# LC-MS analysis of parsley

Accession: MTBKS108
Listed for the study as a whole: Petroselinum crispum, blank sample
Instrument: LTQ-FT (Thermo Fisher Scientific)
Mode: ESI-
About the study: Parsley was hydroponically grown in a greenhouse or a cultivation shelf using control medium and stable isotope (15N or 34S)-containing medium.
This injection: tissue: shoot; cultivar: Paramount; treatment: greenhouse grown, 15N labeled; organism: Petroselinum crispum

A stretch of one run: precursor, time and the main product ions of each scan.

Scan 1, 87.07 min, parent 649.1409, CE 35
563.3117:54 605.1742:999 605.9315:32 631.3216:59

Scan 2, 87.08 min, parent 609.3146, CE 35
270.9130:104 419.2284:118 430.1736:346 447.2795:359 449.5416:141 465.0449:394 477.5209:224 481.3536:100 485.8166:105 489.3199:115 491.3975:134 500.6053:139 502.2562:133 537.1205:177 540.8441:243 546.4782:141 549.3729:999 563.3807:137 565.3727:207 567.5440:101 591.3924:702 592.7404:352

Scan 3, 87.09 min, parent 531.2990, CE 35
481.3716:999

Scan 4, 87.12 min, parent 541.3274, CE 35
481.2770:999

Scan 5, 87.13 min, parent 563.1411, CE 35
269.0764:999 311.3056:39 431.1368:173 443.1496:33

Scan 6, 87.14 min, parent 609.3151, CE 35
271.3028:71 300.3494:77 319.2419:60 339.0183:58 355.1019:65 403.1809:60 409.1084:74 410.3300:134 481.4027:108 489.2029:85 511.4041:64 521.6223:111 531.3318:74 533.4238:102 541.5173:74 549.0316:304 550.8647:108 564.1782:70 564.8057:70 573.1675:83 589.1035:291 591.2881:999

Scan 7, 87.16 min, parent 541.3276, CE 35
481.2442:999 482.2994:56

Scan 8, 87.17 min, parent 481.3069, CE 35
255.2375:999

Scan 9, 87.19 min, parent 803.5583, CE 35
509.4767:36 743.4126:999 785.5222:43

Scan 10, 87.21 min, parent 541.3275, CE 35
481.2648:999 482.2706:42

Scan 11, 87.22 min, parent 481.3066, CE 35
255.2561:999

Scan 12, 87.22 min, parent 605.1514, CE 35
269.0313:999 311.1796:50 443.1924:67 473.1959:362 545.1273:265 563.2320:650

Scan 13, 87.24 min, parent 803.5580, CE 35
279.2868:56 743.4438:999

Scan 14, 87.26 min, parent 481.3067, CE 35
225.1104:31 255.2362:999

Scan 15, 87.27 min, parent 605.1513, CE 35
269.1028:999 311.1865:54 443.1905:45 473.1770:318 545.2511:316 563.1559:737

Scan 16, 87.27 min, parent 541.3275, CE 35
481.2774:117 482.4641:345 483.3798:999

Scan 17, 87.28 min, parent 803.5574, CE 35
743.4116:999

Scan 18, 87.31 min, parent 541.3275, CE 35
481.2680:156 482.4690:524 483.4537:999

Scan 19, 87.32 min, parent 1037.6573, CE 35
297.2545:268 497.5844:268 541.0315:398 605.2194:556 702.8962:999 863.5183:616 893.0675:388 977.1102:365 992.8726:436 1020.1755:774

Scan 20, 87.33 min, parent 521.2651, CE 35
152.8322:56 432.7073:54 433.3482:999 477.4786:34 502.4619:103 503.3937:92

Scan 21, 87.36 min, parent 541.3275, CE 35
481.3401:125 482.4687:250 483.3051:999

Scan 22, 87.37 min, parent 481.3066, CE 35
168.9987:225 225.0562:407 225.9462:455 243.1020:999 244.1128:270 245.1821:140 281.0669:83 356.1683:109 371.4359:90 392.4371:245 398.8078:121 420.3268:47 432.3971:151 436.6571:50 437.9231:130 439.0573:107 446.4193:170 453.9484:57 463.7528:182 464.3757:164 465.2617:78 466.4305:114

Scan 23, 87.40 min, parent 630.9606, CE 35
219.0621:92 269.1348:153 280.9293:384 301.0224:90 318.9397:209 331.0699:999 369.2229:106 381.1314:567 405.2108:103 414.8661:133 430.8479:458 481.0329:160 530.7213:159 563.3110:685 571.2708:280 584.2424:200 585.0045:168 585.9793:107 587.5165:320 594.2940:132 595.2391:138 612.3499:473

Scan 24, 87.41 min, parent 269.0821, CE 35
148.9504:88 151.0634:45 176.1236:36 177.0898:95 181.1588:50 183.1473:51 197.2158:51 201.0876:428 210.1760:60 214.0949:566 215.0874:34 223.1416:212 224.1893:38 225.1869:409 226.1263:44 227.1200:103 239.1473:46 241.1098:111 251.1493:152 253.0936:59 254.0927:999

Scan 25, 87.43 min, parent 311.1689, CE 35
169.9890:62 182.9803:999 184.0103:931 185.1193:65 197.1580:52 198.1028:31 267.1847:155 268.1417:43 293.2536:257

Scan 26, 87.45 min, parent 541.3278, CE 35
481.2635:999

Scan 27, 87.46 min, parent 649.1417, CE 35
563.2214:35 605.2198:999 631.5230:30

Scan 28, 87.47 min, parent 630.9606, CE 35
218.9937:143 269.1056:82 281.0789:869 331.0364:714 332.2708:95 365.2653:163 368.9174:133 381.0657:999 405.8006:110 429.0660:103 431.0099:331 445.8948:105 481.1814:164 495.1829:84 527.7222:117 544.5266:113 563.0518:405 569.5261:79 579.2601:93 584.0157:119 585.3159:402 612.8598:406

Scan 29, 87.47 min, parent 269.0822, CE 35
149.0477:114 151.0727:53 177.0400:71 181.1107:57 183.0550:40 197.1413:37 201.0092:456 210.2352:55 214.0301:594 223.1253:162 224.1525:55 225.0667:515 226.1508:46 227.0505:99 228.1026:42 241.0838:99 251.2648:151 252.9832:54 254.1103:999 265.0262:58 269.0794:789

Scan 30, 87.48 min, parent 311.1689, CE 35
183.0579:999 184.0940:686 184.9813:52 197.1338:42 267.2630:99 268.1951:69 293.2405:155
